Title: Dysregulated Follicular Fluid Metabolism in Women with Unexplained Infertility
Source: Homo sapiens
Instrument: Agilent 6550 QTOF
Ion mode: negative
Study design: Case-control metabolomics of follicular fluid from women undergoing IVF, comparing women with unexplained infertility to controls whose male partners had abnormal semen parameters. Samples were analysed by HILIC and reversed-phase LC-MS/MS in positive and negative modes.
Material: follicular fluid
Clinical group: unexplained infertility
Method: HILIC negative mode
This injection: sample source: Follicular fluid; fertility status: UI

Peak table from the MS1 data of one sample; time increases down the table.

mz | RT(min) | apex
175.829 | 6.23 | 3.2e2
178.978 | 6.25 | 1.1e3
230.988 | 6.25 | 5.0e2
266.987 | 6.25 | 4.5e2
116.034 | 6.25 | 4.4e2
216.990 | 6.25 | 4.3e2
373.901 | 6.25 | 3.6e2
194.986 | 6.25 | 3.3e2
176.041 | 6.25 | 3.2e2
264.992 | 6.27 | 5.8e2
167.835 | 6.27 | 3.7e2
262.992 | 6.27 | 3.2e2
163.003 | 6.28 | 6.8e2
142.994 | 6.28 | 4.1e2
646.245 | 6.31 | 6.9e2
251.093 | 6.31 | 6.5e2
242.988 | 6.31 | 5.7e2
280.986 | 6.31 | 5.3e2
296.997 | 6.31 | 3.9e2
256.822 | 6.33 | 8.9e2
162.998 | 6.33 | 7.2e2
256.987 | 6.33 | 5.3e2
254.988 | 6.35 | 6.2e2
282.981 | 6.39 | 6.1e2
236.986 | 6.39 | 3.7e2
154.899 | 6.39 | 3.5e2
229.997 | 6.39 | 3.2e2
181.837 | 6.42 | 7.8e2
310.174 | 6.42 | 5.4e2
146.045 | 6.45 | 9.6e2
236.103 | 6.45 | 5.0e2
186.873 | 6.47 | 7.1e2
180.984 | 6.47 | 4.7e2
246.999 | 6.47 | 4.5e2
262.995 | 6.47 | 3.7e2
175.960 | 6.50 | 2.7e2
390.043 | 6.50 | 2.4e2
222.842 | 6.52 | 1.2e3
116.995 | 6.52 | 9.7e2
176.045 | 6.52 | 5.4e2
609.272 | 6.54 | 9.8e2
248.997 | 6.54 | 4.5e2
370.057 | 6.54 | 3.8e2
292.985 | 6.54 | 3.6e2
396.991 | 6.54 | 3.1e2
220.845 | 6.57 | 1.3e3
185.875 | 6.57 | 4.2e2
346.991 | 6.57 | 3.2e2
188.999 | 6.57 | 2.7e2
358.994 | 6.60 | 4.0e2
379.004 | 6.60 | 4.0e2
187.135 | 6.62 | 4.2e2
308.994 | 6.62 | 3.5e2
253.826 | 6.64 | 7.1e2
204.067 | 6.64 | 5.1e2
218.991 | 6.65 | 4.3e2
276.990 | 6.65 | 3.3e2
321.000 | 6.69 | 4.9e2
242.176 | 6.73 | 6.9e2
137.025 | 6.73 | 5.1e2
233.082 | 6.73 | 3.9e2
334.991 | 6.73 | 3.5e2
167.837 | 6.73 | 3.4e2
248.974 | 6.76 | 1.3e3
258.819 | 6.76 | 9.5e2
154.993 | 6.76 | 4.6e2
230.987 | 6.79 | 5.8e2
169.835 | 6.79 | 5.5e2
196.985 | 6.79 | 3.8e2
159.860 | 6.81 | 6.1e2
202.802 | 6.81 | 5.7e2
216.991 | 6.81 | 3.4e2
118.994 | 6.83 | 4.1e2
171.019 | 6.83 | 4.0e2
352.986 | 6.83 | 3.4e2
330.919 | 6.83 | 2.6e2
263.852 | 6.84 | 9.4e2
265.849 | 6.84 | 7.2e2
133.013 | 6.84 | 6.3e2
204.990 | 6.84 | 5.6e2
237.090 | 6.88 | 7.1e2
167.021 | 6.91 | 8.3e2
338.992 | 6.91 | 6.4e2
373.904 | 6.91 | 4.3e2
371.904 | 6.91 | 4.0e2
307.001 | 6.91 | 3.9e2
141.868 | 6.91 | 3.8e2
177.844 | 6.93 | 7.0e2
266.986 | 6.93 | 5.3e2
279.857 | 6.93 | 4.7e2
302.992 | 6.93 | 3.2e2
127.004 | 6.97 | 6.9e2
124.890 | 6.97 | 3.4e2
197.082 | 7.00 | 5.7e2
314.991 | 7.00 | 5.1e2
247.001 | 7.00 | 4.8e2
166.924 | 7.00 | 3.7e2
358.997 | 7.00 | 3.3e2
122.024 | 7.00 | 3.2e2
241.884 | 7.02 | 7.1e2
155.070 | 7.02 | 6.0e2
277.862 | 7.02 | 5.4e2
177.041 | 7.02 | 3.9e2
176.043 | 7.02 | 3.5e2
217.849 | 7.03 | 1.2e3
114.989 | 7.03 | 5.5e2
243.881 | 7.03 | 4.9e2
100.012 | 7.03 | 4.3e2
260.817 | 7.03 | 3.6e2
180.985 | 7.05 | 3.8e2
138.860 | 7.05 | 3.5e2
373.898 | 7.05 | 3.2e2
226.995 | 7.05 | 3.0e2
447.058 | 7.09 | 6.3e2
224.997 | 7.09 | 4.5e2
154.899 | 7.09 | 2.9e2
162.999 | 7.12 | 6.5e2
132.995 | 7.12 | 5.7e2
214.995 | 7.12 | 3.9e2
220.841 | 7.16 | 8.2e2
163.001 | 7.16 | 7.0e2
264.989 | 7.16 | 6.2e2
356.981 | 7.16 | 4.5e2
115.040 | 7.19 | 1.2e3
128.011 | 7.19 | 4.3e2
169.015 | 7.19 | 3.3e2
116.996 | 7.21 | 8.7e2
121.030 | 7.21 | 6.5e2
237.092 | 7.21 | 4.2e2
115.038 | 7.22 | 1.0e3
218.989 | 7.22 | 6.4e2
134.894 | 7.22 | 6.1e2
173.080 | 7.24 | 1.2e3
146.988 | 7.24 | 5.5e2
155.072 | 7.24 | 5.1e2
113.024 | 7.24 | 4.5e2
196.983 | 7.24 | 4.2e2
138.020 | 7.24 | 3.4e2
338.992 | 7.28 | 4.7e2
251.093 | 7.28 | 4.4e2
334.996 | 7.28 | 3.6e2
233.082 | 7.28 | 3.5e2
309.112 | 7.28 | 3.1e2
204.992 | 7.31 | 5.3e2
165.837 | 7.31 | 4.5e2
207.103 | 7.31 | 4.3e2
186.999 | 7.31 | 3.4e2
223.000 | 7.35 | 4.0e2
330.919 | 7.35 | 3.2e2
125.024 | 7.38 | 4.9e2
276.993 | 7.38 | 4.0e2
655.279 | 7.38 | 2.9e2
258.921 | 7.39 | 9.8e2
133.013 | 7.39 | 6.2e2
268.989 | 7.39 | 4.8e2
180.990 | 7.39 | 4.7e2
358.991 | 7.39 | 3.1e2
293.117 | 7.41 | 8.0e2
254.988 | 7.41 | 6.5e2
209.155 | 7.41 | 6.0e2
259.002 | 7.41 | 5.6e2
216.989 | 7.43 | 6.4e2
294.179 | 7.43 | 5.3e2
159.860 | 7.43 | 4.4e2
249.117 | 7.43 | 3.7e2
204.990 | 7.46 | 5.9e2
175.830 | 7.46 | 5.1e2
253.143 | 7.46 | 4.5e2
229.992 | 7.46 | 3.0e2
140.996 | 7.46 | 2.9e2
220.845 | 7.49 | 1.1e3
308.996 | 7.49 | 5.6e2
264.992 | 7.53 | 4.8e2
335.930 | 7.53 | 4.5e2
300.991 | 7.53 | 4.2e2
202.802 | 7.53 | 3.9e2
130.993 | 7.56 | 5.5e2
282.984 | 7.58 | 4.4e2
323.013 | 7.58 | 4.1e2
247.038 | 7.60 | 5.9e2
236.993 | 7.60 | 5.2e2
116.928 | 7.60 | 4.5e2
358.996 | 7.60 | 3.8e2
374.991 | 7.60 | 3.8e2
260.815 | 7.60 | 3.4e2
655.281 | 7.60 | 3.1e2
300.998 | 7.61 | 5.2e2
224.997 | 7.61 | 5.1e2
373.903 | 7.61 | 4.1e2
314.989 | 7.61 | 3.2e2
332.997 | 7.61 | 3.0e2
233.083 | 7.61 | 2.7e2
447.057 | 7.63 | 8.2e2
111.008 | 7.63 | 5.2e2
393.007 | 7.63 | 3.9e2
169.834 | 7.63 | 3.8e2
186.999 | 7.63 | 3.6e2
231.005 | 7.63 | 3.0e2
163.003 | 7.67 | 8.1e2
198.954 | 7.70 | 8.0e2
